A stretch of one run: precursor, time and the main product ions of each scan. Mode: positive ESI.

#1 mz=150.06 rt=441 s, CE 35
Peak m/z,I(rel)
133.11,10000
104.21,3345

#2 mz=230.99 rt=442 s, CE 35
Peak m/z,I(rel)
214.17,4753
213.33,10000
199.21,1924
188.89,9790
171.24,9502
170.25,6362
138.38,5132

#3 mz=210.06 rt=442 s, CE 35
Peak m/z,I(rel)
192.93,10000
175.02,624

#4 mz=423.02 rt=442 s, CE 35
Peak m/z,I(rel)
405.02,10000
361.02,975
327.09,866
316.95,1145
231.09,1521

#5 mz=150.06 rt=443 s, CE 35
Peak m/z,I(rel)
133.12,10000
104.18,3030

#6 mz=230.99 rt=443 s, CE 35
Peak m/z,I(rel)
214.23,2808
211.95,1592
184.06,2527
171.15,10000
133.18,2615
129.31,2013
86.20,3696

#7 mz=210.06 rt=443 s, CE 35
Peak m/z,I(rel)
192.93,10000
175.03,504

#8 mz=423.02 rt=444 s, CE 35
Peak m/z,I(rel)
404.91,10000
360.94,922
342.97,434
327.11,1061
317.06,750
231.05,1381

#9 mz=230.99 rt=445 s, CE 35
Peak m/z,I(rel)
212.99,3203
186.27,10000
126.28,2732

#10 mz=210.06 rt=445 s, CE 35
Peak m/z,I(rel)
192.92,10000
175.06,652

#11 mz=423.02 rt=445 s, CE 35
Peak m/z,I(rel)
404.91,10000
361.05,971
327.08,1091
317.07,789
231.10,2067

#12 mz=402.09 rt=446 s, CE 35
Peak m/z,I(rel)
385.27,4602
383.14,1639
381.26,1224
374.32,1482
359.05,1700
357.33,2588
352.92,810
347.26,1354
340.83,927
321.42,10000
307.70,461
305.41,3010
304.18,1307
287.17,1547
286.15,6777
284.32,469
261.15,3889
251.10,3320
245.12,796
243.85,1610
240.42,927
220.19,538
201.05,1157
197.27,577
195.17,1719
194.11,461
171.13,691
149.17,2247

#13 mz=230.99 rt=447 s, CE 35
Peak m/z,I(rel)
213.25,9653
212.01,10000
203.38,6230
199.20,7070
184.23,9346
116.47,2693

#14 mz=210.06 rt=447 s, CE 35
Peak m/z,I(rel)
192.91,10000
175.07,618

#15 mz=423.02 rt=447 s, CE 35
Peak m/z,I(rel)
404.89,10000
361.06,725
327.10,1000
316.90,859
231.09,1605

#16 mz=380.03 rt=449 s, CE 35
Peak m/z,I(rel)
311.94,10000

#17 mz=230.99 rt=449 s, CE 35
Peak m/z,I(rel)
212.99,3584
199.18,10000
186.47,4561
97.49,1545

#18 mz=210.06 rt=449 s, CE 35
Peak m/z,I(rel)
192.96,10000
175.07,693

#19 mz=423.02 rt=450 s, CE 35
Peak m/z,I(rel)
404.94,10000
386.95,431
361.07,782
326.97,909
316.87,662
231.07,1605

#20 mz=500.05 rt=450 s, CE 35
Peak m/z,I(rel)
491.83,3665
482.25,7168
481.34,5303
464.78,3831
443.36,595
385.44,1327
366.16,10000
364.80,2454
339.43,1439
338.09,4478
306.96,2048
256.62,2964
230.16,3479
205.50,779
189.21,1820
185.81,2375
171.13,692

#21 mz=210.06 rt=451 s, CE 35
Peak m/z,I(rel)
192.92,10000
175.07,676

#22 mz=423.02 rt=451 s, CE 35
Peak m/z,I(rel)
405.00,10000
361.07,734
326.91,510
316.97,584
231.04,1414

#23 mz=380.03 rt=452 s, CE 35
Peak m/z,I(rel)
311.93,10000

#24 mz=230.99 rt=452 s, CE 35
Peak m/z,I(rel)
213.22,10000
212.32,6914
167.33,4329
132.44,1996
130.13,4102

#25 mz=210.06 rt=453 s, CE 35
Peak m/z,I(rel)
192.95,10000
175.13,557

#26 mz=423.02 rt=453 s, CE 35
Peak m/z,I(rel)
404.91,10000
386.93,513
361.08,782
327.04,780
317.01,564
231.00,1205

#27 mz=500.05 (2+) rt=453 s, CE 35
Peak m/z,I(rel)
457.61,1628
444.34,1482
404.28,3298
403.56,7041
374.05,818
366.09,10000
338.27,931
335.40,604
327.16,437
320.12,2944
318.90,1968
245.18,3938
221.12,3965
218.02,1462
217.07,1929

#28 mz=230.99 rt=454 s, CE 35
Peak m/z,I(rel)
213.18,10000
212.20,2859
189.32,2571
144.17,3259
102.42,5522

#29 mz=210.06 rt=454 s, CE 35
Peak m/z,I(rel)
192.96,10000
175.08,583

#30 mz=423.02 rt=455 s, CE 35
Peak m/z,I(rel)
404.92,10000
387.07,467
361.01,914
327.10,944
317.01,772
231.05,1270

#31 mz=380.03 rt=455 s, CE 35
Peak m/z,I(rel)
311.94,10000

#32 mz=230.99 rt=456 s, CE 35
Peak m/z,I(rel)
213.18,10000
212.18,2437
198.99,3904
198.28,6509
187.30,4360
175.04,2356
163.28,1824
151.14,1448

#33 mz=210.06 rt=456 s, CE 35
Peak m/z,I(rel)
193.00,10000
175.00,636

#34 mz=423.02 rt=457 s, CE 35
Peak m/z,I(rel)
404.99,10000
360.96,943
327.08,894
316.95,742
231.03,1194

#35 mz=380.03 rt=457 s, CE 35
Peak m/z,I(rel)
311.95,10000

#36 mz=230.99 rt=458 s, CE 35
Peak m/z,I(rel)
214.22,848
213.11,10000
199.37,1617
185.25,1813
175.25,1687
171.16,5239
149.51,3303
140.16,2656

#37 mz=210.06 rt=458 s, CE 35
Peak m/z,I(rel)
192.94,10000
175.08,646

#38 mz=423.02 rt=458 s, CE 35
Peak m/z,I(rel)
405.02,10000
360.93,844
342.88,448
327.04,1296
316.99,795
231.11,692

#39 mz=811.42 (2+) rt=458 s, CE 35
Peak m/z,I(rel)
1222.52,688
1165.53,1118
1164.65,928
1066.47,729
1065.49,423
793.96,795
788.42,1871
737.90,413
736.91,10000
723.54,541
722.76,1407
680.53,3167
679.92,1353
666.95,420
666.23,1103

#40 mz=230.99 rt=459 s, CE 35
Peak m/z,I(rel)
214.07,2959
213.10,7573
203.33,8228
199.17,7725
187.08,10000
185.30,7148
184.21,1692
149.05,1691
84.22,4658

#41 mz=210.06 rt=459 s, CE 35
Peak m/z,I(rel)
192.94,10000
175.10,595

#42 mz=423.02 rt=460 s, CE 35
Peak m/z,I(rel)
404.93,10000
361.06,961
327.11,1193
317.04,1155
230.99,501

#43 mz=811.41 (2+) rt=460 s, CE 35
Peak m/z,I(rel)
1222.56,609
1166.44,496
1165.48,1401
1164.56,818
1066.45,467
794.04,445
793.20,472
788.47,1775
736.86,10000
727.97,623
722.72,1167
680.34,4978
666.51,1223

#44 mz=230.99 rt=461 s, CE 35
Peak m/z,I(rel)
214.23,6006
213.12,3831
199.15,10000
189.15,3323
187.28,6191
184.99,7505
184.32,3225
133.22,3809

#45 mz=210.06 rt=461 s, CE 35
Peak m/z,I(rel)
192.95,10000
175.03,703

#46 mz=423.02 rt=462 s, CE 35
Peak m/z,I(rel)
405.03,10000
361.03,901
327.02,1033
316.98,695
231.09,637

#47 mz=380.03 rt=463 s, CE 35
Peak m/z,I(rel)
311.90,10000

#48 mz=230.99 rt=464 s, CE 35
Peak m/z,I(rel)
213.22,9146
212.30,3496
207.80,2556
203.24,4043
170.13,10000
155.45,2673
104.33,3787

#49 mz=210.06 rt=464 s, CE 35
Peak m/z,I(rel)
192.99,10000
175.11,703

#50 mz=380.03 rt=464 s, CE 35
Peak m/z,I(rel)
311.94,10000

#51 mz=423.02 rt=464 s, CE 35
Peak m/z,I(rel)
404.96,10000
360.89,1029
326.97,886
316.94,847
231.04,532

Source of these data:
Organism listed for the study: Spinacia oleracea
Mass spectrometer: LTQ-FT (Thermo Fisher Scientific)
This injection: cultivar: Wasesaradaakari; organism: Spinacia oleracea; tissue: leaf
Data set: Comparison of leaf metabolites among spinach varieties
